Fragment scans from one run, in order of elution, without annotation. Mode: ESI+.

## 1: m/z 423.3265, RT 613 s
m=105.0737 i=0.13
m=123.0434 i=0.08
m=135.0490 i=0.12
m=146.9860 i=0.13
m=156.1004 i=0.10
m=156.9808 i=0.11
m=173.0165 i=0.12
m=190.8989 i=0.10
m=196.1250 i=0.10
m=202.1108 i=0.15
m=203.0671 i=0.14
m=209.0737 i=0.12
m=222.2791 i=0.08
m=250.0822 i=0.08
m=251.0513 i=0.12
m=299.1555 i=0.08
m=302.2924 i=0.10
m=324.3258 i=0.12
m=362.1522 i=0.11
m=367.9670 i=0.14
m=379.0114 i=0.10
m=387.2836 i=0.05
m=391.2723 i=0.08
m=394.2742 i=0.08
m=407.2307 i=0.06
m=407.2909 i=0.09
m=407.3511 i=0.08
m=408.2824 i=0.10
m=408.3105 i=0.21
m=421.1429 i=0.07
m=421.1959 i=0.07
m=421.3224 i=0.09
m=423.3266 i=1.00

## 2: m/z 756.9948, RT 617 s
m=87.0438 i=0.09
m=98.9824 i=0.05
m=117.0910 i=0.05
m=146.9841 i=0.05
m=157.1254 i=0.04
m=164.0091 i=0.10
m=184.0729 i=1.00
m=184.1080 i=0.05
m=185.0779 i=0.12
m=200.1221 i=0.13
m=203.1322 i=0.05
m=223.1277 i=0.04
m=229.1425 i=0.06
m=261.1705 i=0.12
m=287.1823 i=0.05
m=316.7014 i=0.05
m=337.2104 i=0.05
m=437.2114 i=0.04
m=457.2857 i=0.05
m=473.2725 i=0.04
m=525.3672 i=0.04
m=548.5306 i=0.05
m=589.3771 i=0.06
m=591.4891 i=0.05
m=601.5035 i=0.04
m=603.5577 i=0.04
m=613.5565 i=0.05
m=617.5254 i=0.10
m=661.6144 i=0.04
m=694.5112 i=0.06
m=697.4789 i=0.08
m=698.4747 i=0.05
m=720.5031 i=0.06
m=753.5281 i=0.07
m=754.5279 i=0.10
m=754.6526 i=0.04

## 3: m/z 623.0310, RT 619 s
m=96.0498 i=0.20
m=110.9801 i=0.18
m=152.0096 i=0.17
m=153.1661 i=0.14
m=246.1181 i=0.14
m=252.3000 i=0.13
m=264.2710 i=1.00
m=265.2673 i=0.37
m=282.2819 i=0.34
m=283.2842 i=0.13
m=310.3076 i=0.14
m=311.2994 i=0.13
m=326.6926 i=0.15
m=331.9466 i=0.15
m=333.9398 i=0.28
m=338.3497 i=0.14
m=341.3620 i=0.13
m=353.9596 i=0.19
m=354.9327 i=0.14
m=374.0161 i=0.15
m=393.9698 i=0.13
m=416.3711 i=0.13
m=454.1514 i=0.14
m=475.9851 i=0.29
m=477.9818 i=0.48
m=478.9783 i=0.23
m=480.2554 i=0.16
m=505.3401 i=0.14
m=540.0073 i=0.54
m=547.3897 i=0.14
m=579.5485 i=0.16
m=604.5957 i=0.17
m=619.3712 i=0.23
m=620.3744 i=0.17
m=620.4484 i=0.16
m=623.0333 i=0.71

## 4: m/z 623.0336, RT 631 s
m=77.9873 i=0.25
m=105.9866 i=0.35
m=127.9896 i=0.30
m=166.0136 i=0.27
m=167.9994 i=0.26
m=181.0861 i=0.26
m=185.9494 i=0.33
m=233.1858 i=0.33
m=235.1326 i=0.28
m=253.2725 i=0.31
m=264.2679 i=0.83
m=265.2741 i=0.42
m=282.2760 i=0.29
m=333.9500 i=0.51
m=334.9255 i=0.32
m=370.3812 i=0.27
m=379.2053 i=0.25
m=398.1919 i=0.25
m=413.9861 i=0.27
m=415.9602 i=0.32
m=471.7041 i=0.42
m=477.9962 i=0.60
m=516.3439 i=0.25
m=540.0038 i=0.81
m=541.0027 i=0.30
m=558.0242 i=0.49
m=560.0245 i=0.34
m=573.3403 i=0.27
m=573.3736 i=0.26
m=574.3546 i=0.32
m=580.3394 i=0.27
m=619.3677 i=0.35
m=620.3564 i=0.44
m=621.3536 i=0.29
m=621.4177 i=0.34
m=623.0339 i=1.00

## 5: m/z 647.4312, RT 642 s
m=107.0493 i=0.05
m=110.0982 i=0.06
m=121.1042 i=0.06
m=123.0457 i=0.09
m=153.0556 i=0.06
m=211.2062 i=0.07
m=216.1254 i=0.09
m=216.9386 i=0.06
m=250.2616 i=0.07
m=252.2666 i=0.18
m=262.2565 i=0.11
m=263.2545 i=0.06
m=264.2680 i=1.00
m=265.2436 i=0.05
m=265.2773 i=0.06
m=265.3083 i=0.05
m=266.2806 i=0.06
m=280.2284 i=0.05
m=281.2585 i=0.06
m=282.2780 i=0.24
m=283.2714 i=0.05
m=286.2434 i=0.08
m=379.7396 i=0.07
m=446.3950 i=0.05
m=471.1429 i=0.06
m=490.3762 i=0.06
m=511.3780 i=0.05
m=535.2972 i=0.05
m=607.3728 i=0.07
m=611.0428 i=0.06
m=630.6246 i=0.07
m=631.6235 i=0.07
m=644.5420 i=0.09
m=645.5040 i=0.05
m=645.6013 i=0.05
m=647.4310 i=0.21

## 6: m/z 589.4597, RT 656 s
m=123.1160 i=0.10
m=124.0928 i=0.13
m=177.1193 i=0.11
m=179.0611 i=0.12
m=183.0652 i=0.08
m=189.0137 i=0.15
m=189.1148 i=0.09
m=193.0828 i=0.12
m=255.2289 i=0.08
m=263.2493 i=0.10
m=264.2677 i=0.17
m=288.7809 i=0.08
m=309.3205 i=0.11
m=310.3101 i=0.17
m=327.3287 i=0.08
m=336.3159 i=0.09
m=337.2952 i=0.13
m=340.0005 i=0.08
m=372.2458 i=0.09
m=395.1267 i=0.13
m=429.2953 i=0.10
m=443.3376 i=0.08
m=452.1411 i=0.09
m=487.3251 i=0.14
m=494.3450 i=0.09
m=545.3589 i=0.11
m=547.3661 i=0.09
m=549.3305 i=0.12
m=551.3544 i=0.12
m=558.4720 i=0.09
m=561.3553 i=0.08
m=586.4934 i=0.10
m=587.2300 i=0.09
m=587.2610 i=0.07
m=587.5466 i=1.00
m=587.6260 i=0.10

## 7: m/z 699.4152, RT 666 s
m=80.9499 i=0.11
m=83.0886 i=0.16
m=145.0858 i=0.09
m=157.1188 i=0.12
m=184.0734 i=0.43
m=203.1300 i=0.08
m=215.1440 i=0.11
m=247.1233 i=0.10
m=252.2715 i=0.07
m=264.2696 i=0.10
m=273.2079 i=0.08
m=321.3148 i=0.09
m=358.1908 i=0.08
m=363.1740 i=0.08
m=379.3285 i=0.11
m=415.2199 i=0.09
m=473.0210 i=0.08
m=485.4183 i=0.08
m=511.4222 i=0.07
m=532.3055 i=0.08
m=534.5138 i=0.08
m=559.5109 i=0.07
m=579.5259 i=0.10
m=599.5072 i=0.19
m=600.4840 i=0.08
m=623.3583 i=0.10
m=627.6637 i=0.08
m=631.4781 i=0.09
m=644.5338 i=0.14
m=644.5944 i=0.08
m=657.9972 i=0.12
m=690.9418 i=0.11
m=697.4888 i=0.08
m=697.5413 i=0.09
m=697.5780 i=0.12
m=699.4157 i=1.00

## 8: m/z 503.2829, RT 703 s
m=110.0315 i=0.08
m=121.0998 i=0.13
m=143.0152 i=0.10
m=165.9291 i=0.12
m=170.9936 i=0.11
m=184.8848 i=0.08
m=196.8636 i=0.09
m=218.9194 i=0.15
m=227.0614 i=0.10
m=238.1538 i=0.10
m=238.9981 i=0.07
m=260.8654 i=0.10
m=260.9746 i=0.11
m=283.1443 i=0.05
m=308.0223 i=0.13
m=357.2514 i=0.10
m=385.3617 i=0.09
m=387.2605 i=0.08
m=399.2411 i=0.13
m=400.2455 i=0.09
m=406.9303 i=0.09
m=411.2686 i=0.14
m=419.1183 i=0.12
m=444.3078 i=0.11
m=457.2760 i=0.25
m=457.3266 i=0.11
m=458.2794 i=0.19
m=468.4281 i=0.10
m=485.3009 i=0.10
m=500.4731 i=0.12
m=501.2160 i=0.08
m=501.3490 i=0.10
m=503.2810 i=1.00

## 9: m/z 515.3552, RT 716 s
m=82.1114 i=0.10
m=101.0761 i=0.15
m=106.9630 i=0.15
m=120.9861 i=0.10
m=184.8829 i=0.13
m=190.1637 i=0.08
m=200.8610 i=0.09
m=229.0849 i=0.13
m=231.7856 i=0.09
m=242.8550 i=0.10
m=251.8586 i=0.07
m=252.2720 i=0.09
m=256.2744 i=0.19
m=273.1263 i=0.11
m=282.9204 i=0.08
m=285.8166 i=0.07
m=289.1297 i=0.14
m=289.7824 i=0.08
m=318.3115 i=0.13
m=327.8116 i=0.15
m=336.8601 i=0.07
m=354.8360 i=0.12
m=380.1621 i=0.12
m=399.1742 i=0.10
m=415.8083 i=0.09
m=440.8310 i=0.15
m=445.8033 i=0.11
m=447.2146 i=0.07
m=469.3231 i=0.07
m=470.3194 i=0.07
m=470.3495 i=0.15
m=499.4109 i=0.07
m=513.2725 i=0.10
m=513.4797 i=0.13
m=513.5248 i=0.10
m=515.3539 i=1.00

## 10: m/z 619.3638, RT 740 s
m=90.9791 i=0.15
m=138.9082 i=0.11
m=198.1116 i=0.12
m=206.9230 i=0.11
m=216.9223 i=0.14
m=243.1082 i=0.12
m=256.8221 i=0.10
m=264.2678 i=0.14
m=266.8510 i=0.13
m=274.9253 i=0.11
m=296.2600 i=0.10
m=301.2040 i=0.12
m=315.0735 i=0.12
m=333.3147 i=0.12
m=336.9975 i=0.13
m=345.1510 i=0.11
m=364.3600 i=0.15
m=379.1653 i=0.12
m=388.3513 i=0.12
m=406.8768 i=0.10
m=415.0085 i=0.11
m=415.9719 i=0.15
m=456.2627 i=0.10
m=461.3466 i=0.13
m=478.0094 i=0.18
m=481.2657 i=0.10
m=511.2649 i=0.11
m=540.0041 i=0.29
m=541.0264 i=0.12
m=557.9922 i=0.10
m=558.0305 i=0.16
m=573.3656 i=0.10
m=580.4810 i=0.11
m=616.5782 i=0.27
m=617.3535 i=0.11
m=619.3622 i=1.00

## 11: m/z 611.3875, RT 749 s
m=115.0889 i=0.16
m=117.0889 i=0.13
m=149.0539 i=0.14
m=222.0837 i=0.15
m=239.0944 i=0.15
m=240.0995 i=0.12
m=261.1683 i=0.13
m=264.2700 i=0.11
m=265.0817 i=0.14
m=267.9960 i=0.13
m=282.2835 i=0.16
m=285.0037 i=0.22
m=286.0147 i=0.13
m=290.1004 i=0.11
m=295.1170 i=0.13
m=295.1466 i=0.15
m=299.0583 i=0.18
m=300.0606 i=0.12
m=303.1884 i=0.14
m=344.9749 i=0.14
m=355.0731 i=1.00
m=356.1152 i=0.12
m=357.0690 i=0.30
m=358.0664 i=0.11
m=373.0742 i=0.13
m=374.1029 i=0.15
m=402.9780 i=0.11
m=407.0305 i=0.15
m=416.0323 i=0.13
m=420.9922 i=0.11
m=608.5491 i=0.11
m=609.2731 i=0.16
m=609.3135 i=0.13
m=609.3453 i=0.17
m=609.4714 i=0.12
m=611.3836 i=0.25

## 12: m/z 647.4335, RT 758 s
m=108.0879 i=0.09
m=129.9870 i=0.09
m=162.9054 i=0.07
m=216.9209 i=0.14
m=241.2179 i=0.09
m=247.2382 i=0.07
m=252.2582 i=0.10
m=253.3075 i=0.06
m=255.1521 i=0.08
m=256.8187 i=0.09
m=263.2552 i=0.12
m=264.2662 i=1.00
m=264.3206 i=0.09
m=265.2725 i=0.07
m=266.7857 i=0.07
m=281.2430 i=0.07
m=282.2782 i=0.27
m=283.2814 i=0.22
m=304.9758 i=0.07
m=354.8081 i=0.07
m=360.2845 i=0.08
m=432.9554 i=0.07
m=440.9458 i=0.10
m=467.0035 i=0.07
m=487.3152 i=0.07
m=541.2894 i=0.09
m=558.3251 i=0.08
m=560.4996 i=0.11
m=561.5020 i=0.10
m=582.8631 i=0.07
m=600.6089 i=0.09
m=623.4260 i=0.08
m=630.5987 i=0.08
m=645.4814 i=0.13
m=645.6074 i=0.08
m=647.4273 i=0.17

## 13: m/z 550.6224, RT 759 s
m=135.0000 i=0.12
m=165.9232 i=0.13
m=186.8631 i=0.14
m=195.1234 i=0.15
m=198.9573 i=0.10
m=203.1230 i=0.10
m=211.0609 i=0.18
m=216.9201 i=0.13
m=217.0782 i=0.12
m=226.9475 i=0.17
m=240.9648 i=0.10
m=242.2811 i=0.09
m=262.9489 i=0.09
m=263.2520 i=0.11
m=264.2704 i=0.53
m=265.2651 i=0.09
m=283.1732 i=0.16
m=289.2060 i=0.10
m=297.3179 i=0.15
m=299.0414 i=0.10
m=299.2748 i=0.10
m=311.1352 i=0.12
m=403.3156 i=0.09
m=414.9798 i=0.12
m=417.2343 i=0.10
m=441.4510 i=0.10
m=445.0082 i=0.14
m=469.9464 i=0.14
m=505.9958 i=0.16
m=506.9442 i=0.10
m=534.5384 i=0.14
m=535.5331 i=0.15
m=547.2440 i=0.12
m=548.3460 i=0.14
m=548.4723 i=0.13
m=550.6276 i=1.00

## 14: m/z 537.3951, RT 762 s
m=75.0935 i=0.03
m=79.0547 i=0.03
m=80.0511 i=0.03
m=81.0698 i=0.04
m=82.0657 i=0.07
m=87.0430 i=0.04
m=97.1087 i=0.03
m=98.1024 i=0.03
m=105.0737 i=0.03
m=106.9978 i=0.02
m=107.9458 i=0.02
m=109.1036 i=0.02
m=125.9132 i=0.02
m=125.9333 i=0.03
m=135.1206 i=0.03
m=137.1290 i=0.03
m=147.1162 i=0.03
m=158.9670 i=0.02
m=180.0202 i=0.03
m=215.0191 i=0.02
m=252.2668 i=0.08
m=254.2457 i=0.03
m=254.2742 i=0.02
m=256.2617 i=0.04
m=264.2692 i=1.00
m=265.2714 i=0.31
m=266.2786 i=0.05
m=282.2785 i=0.32
m=283.2849 i=0.05
m=284.2941 i=0.03
m=300.3015 i=0.03
m=311.2898 i=0.06
m=359.7841 i=0.03
m=369.2058 i=0.04
m=426.7911 i=0.03
m=537.3945 i=0.59

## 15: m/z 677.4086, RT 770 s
m=125.0582 i=0.12
m=131.0890 i=0.12
m=181.1342 i=0.11
m=203.1325 i=0.14
m=205.0863 i=0.15
m=264.2748 i=0.12
m=292.2943 i=0.14
m=305.1889 i=0.12
m=367.3726 i=0.18
m=439.1950 i=0.12
m=440.2037 i=0.19
m=442.2384 i=0.14
m=494.8279 i=0.17
m=495.2664 i=0.60
m=495.3279 i=0.11
m=496.2750 i=0.14
m=513.9119 i=0.12
m=537.3946 i=0.39
m=538.2667 i=0.11
m=538.3082 i=0.14
m=539.3868 i=0.17
m=551.0988 i=0.19
m=551.3303 i=0.67
m=552.3242 i=0.22
m=569.2730 i=0.11
m=607.3937 i=0.85
m=607.5100 i=0.17
m=608.3895 i=0.35
m=612.2866 i=0.11
m=663.4634 i=0.49
m=664.4465 i=0.30
m=664.5574 i=0.11
m=674.6456 i=0.11
m=675.6284 i=0.11
m=675.7385 i=0.15
m=677.4079 i=1.00

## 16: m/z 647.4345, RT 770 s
m=97.1029 i=0.09
m=121.1020 i=0.08
m=123.0391 i=0.07
m=133.0858 i=0.09
m=158.9646 i=0.06
m=167.8216 i=0.06
m=233.1766 i=0.06
m=237.8562 i=0.06
m=252.2707 i=0.15
m=256.2498 i=0.05
m=263.2660 i=0.11
m=264.2690 i=1.00
m=265.2687 i=0.19
m=266.2935 i=0.05
m=281.0976 i=0.06
m=282.2807 i=0.36
m=283.2861 i=0.11
m=284.2793 i=0.06
m=306.1585 i=0.05
m=310.3116 i=0.06
m=334.0056 i=0.05
m=351.3582 i=0.06
m=370.3390 i=0.05
m=378.3734 i=0.05
m=436.0275 i=0.05
m=540.3579 i=0.05
m=587.5686 i=0.05
m=608.9611 i=0.05
m=630.6163 i=0.06
m=631.6401 i=0.06
m=632.4747 i=0.05
m=632.6497 i=0.07
m=645.4889 i=0.05
m=645.5242 i=0.08
m=645.5899 i=0.13
m=647.4344 i=0.09

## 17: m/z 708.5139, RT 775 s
m=135.1164 i=0.05
m=181.0865 i=0.08
m=270.1487 i=0.05
m=285.2528 i=0.06
m=294.9287 i=0.05
m=347.2464 i=0.06
m=439.2112 i=0.23
m=440.2060 i=0.08
m=478.2206 i=0.05
m=495.2647 i=0.57
m=496.2758 i=0.23
m=500.0339 i=0.05
m=539.3846 i=0.06
m=550.9181 i=0.07
m=551.3269 i=1.00
m=552.3335 i=0.42
m=553.3373 i=0.06
m=580.5657 i=0.06
m=589.5118 i=0.05
m=601.0173 i=0.05
m=606.8354 i=0.05
m=607.0853 i=0.06
m=607.3924 i=0.89
m=608.3918 i=0.63
m=608.4721 i=0.05
m=609.4003 i=0.12
m=648.4128 i=0.06
m=662.5713 i=0.05
m=663.4536 i=0.87
m=663.5745 i=0.06
m=664.4595 i=0.28
m=665.4669 i=0.11
m=670.9636 i=0.06
m=681.4051 i=0.06
m=687.4803 i=0.10
m=706.4756 i=0.22

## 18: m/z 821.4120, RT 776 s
m=117.0870 i=0.14
m=126.0921 i=0.14
m=154.1277 i=0.13
m=156.0809 i=0.14
m=156.1386 i=0.14
m=157.1158 i=0.15
m=158.1337 i=0.14
m=158.9650 i=0.15
m=159.1104 i=0.11
m=160.0715 i=0.17
m=162.0981 i=0.14
m=184.0730 i=0.15
m=186.1208 i=0.17
m=264.1834 i=0.19
m=295.1780 i=0.12
m=339.2913 i=0.10
m=394.2399 i=0.12
m=479.0252 i=0.11
m=537.3892 i=0.23
m=538.4030 i=0.12
m=586.4333 i=0.10
m=608.3937 i=0.14
m=634.6577 i=0.11
m=664.4402 i=0.14
m=685.4352 i=1.00
m=685.5542 i=0.12
m=686.0311 i=0.14
m=686.4438 i=0.97
m=687.4456 i=0.21
m=705.4412 i=0.14
m=725.0579 i=0.13
m=725.6201 i=0.14
m=726.4610 i=0.11
m=789.5833 i=0.11
m=818.5776 i=0.12
m=819.5505 i=0.11

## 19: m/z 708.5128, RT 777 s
m=115.0716 i=0.05
m=280.8581 i=0.08
m=307.0501 i=0.06
m=307.1086 i=0.06
m=439.1985 i=0.07
m=447.2950 i=0.06
m=469.9276 i=0.06
m=495.2661 i=0.63
m=495.3727 i=0.08
m=496.2740 i=0.18
m=497.3346 i=0.07
m=503.8012 i=0.06
m=535.1223 i=0.06
m=547.4797 i=0.06
m=550.1667 i=0.09
m=551.3304 i=1.00
m=552.1268 i=0.07
m=552.3308 i=0.37
m=553.5991 i=0.07
m=577.5230 i=0.08
m=579.4545 i=0.07
m=606.3484 i=0.07
m=607.3906 i=0.69
m=608.3955 i=0.39
m=609.4047 i=0.16
m=610.3118 i=0.07
m=621.0149 i=0.06
m=663.4549 i=0.58
m=664.4641 i=0.36
m=664.5497 i=0.06
m=665.4611 i=0.15
m=687.4582 i=0.06
m=688.4728 i=0.07
m=705.4619 i=0.09
m=706.5499 i=0.07
m=708.5104 i=0.12

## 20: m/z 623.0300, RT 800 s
m=125.9935 i=0.34
m=138.9062 i=0.24
m=155.0070 i=0.28
m=177.1089 i=0.22
m=231.2075 i=0.26
m=238.1565 i=0.26
m=244.9221 i=0.26
m=264.0339 i=0.28
m=267.9958 i=0.25
m=272.8566 i=0.23
m=272.9880 i=0.28
m=287.9474 i=0.30
m=292.9205 i=0.33
m=353.9523 i=0.28
m=363.0454 i=0.25
m=373.9699 i=0.26
m=393.9678 i=0.44
m=393.9920 i=0.35
m=395.9653 i=0.24
m=415.9820 i=0.31
m=416.0225 i=0.36
m=417.8043 i=0.25
m=424.9492 i=0.30
m=455.9920 i=0.28
m=473.1682 i=0.23
m=477.9965 i=0.30
m=494.0031 i=0.30
m=521.8414 i=0.22
m=534.7833 i=0.23
m=540.0023 i=0.72
m=551.6910 i=0.32
m=558.0147 i=0.22
m=575.3881 i=0.33
m=586.3448 i=0.27
m=598.9168 i=0.24
m=623.0323 i=1.00

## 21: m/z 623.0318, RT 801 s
m=123.9978 i=0.21
m=212.0678 i=0.16
m=251.0355 i=0.16
m=267.9014 i=0.17
m=270.8966 i=0.18
m=284.8159 i=0.17
m=288.9907 i=0.21
m=289.1394 i=0.16
m=289.9498 i=0.27
m=291.9347 i=0.18
m=295.1907 i=0.17
m=306.9379 i=0.19
m=331.9624 i=0.16
m=352.9447 i=0.18
m=354.9328 i=0.28
m=358.2323 i=0.17
m=381.7559 i=0.20
m=391.9788 i=0.16
m=395.9626 i=0.16
m=409.1986 i=0.18
m=414.0260 i=0.16
m=415.9610 i=0.20
m=418.9713 i=0.16
m=435.9726 i=0.18
m=439.2125 i=0.20
m=455.9919 i=0.32
m=456.0599 i=0.16
m=457.9738 i=0.28
m=475.9920 i=0.20
m=477.9865 i=0.61
m=497.9941 i=0.19
m=512.8395 i=0.20
m=540.0065 i=0.54
m=604.1677 i=0.26
m=607.2498 i=0.18
m=623.0300 i=1.00

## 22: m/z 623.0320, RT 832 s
m=184.9638 i=0.19
m=202.9821 i=0.20
m=243.9359 i=0.17
m=247.3047 i=0.17
m=248.9769 i=0.23
m=252.1486 i=0.18
m=267.9406 i=0.22
m=271.9807 i=0.17
m=314.9861 i=0.19
m=326.8582 i=0.17
m=331.9517 i=0.40
m=333.9437 i=0.22
m=351.9632 i=0.23
m=353.9547 i=0.23
m=361.0182 i=0.22
m=368.8445 i=0.23
m=391.9750 i=0.29
m=393.9747 i=0.25
m=413.9755 i=0.27
m=438.2133 i=0.21
m=440.7762 i=0.22
m=445.8237 i=0.18
m=455.9794 i=0.38
m=457.9906 i=0.19
m=475.8010 i=0.17
m=475.9922 i=0.31
m=476.9951 i=0.22
m=477.9883 i=0.58
m=478.9999 i=0.21
m=495.8407 i=0.17
m=497.0099 i=0.19
m=536.7363 i=0.17
m=540.0041 i=1.00
m=558.0102 i=0.94
m=593.4082 i=0.17
m=623.0315 i=0.97

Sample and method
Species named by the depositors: Homo sapiens
Instrument: maXis
Preparation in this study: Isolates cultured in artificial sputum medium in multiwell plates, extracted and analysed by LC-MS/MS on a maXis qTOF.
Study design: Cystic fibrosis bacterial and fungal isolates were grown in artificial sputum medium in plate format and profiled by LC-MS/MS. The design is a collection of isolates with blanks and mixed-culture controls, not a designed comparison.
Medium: artificial sputum medium
Material: culture
Data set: CF Strains ASM Media
Tags: Cystic Fibrosis, isolates, pathogen
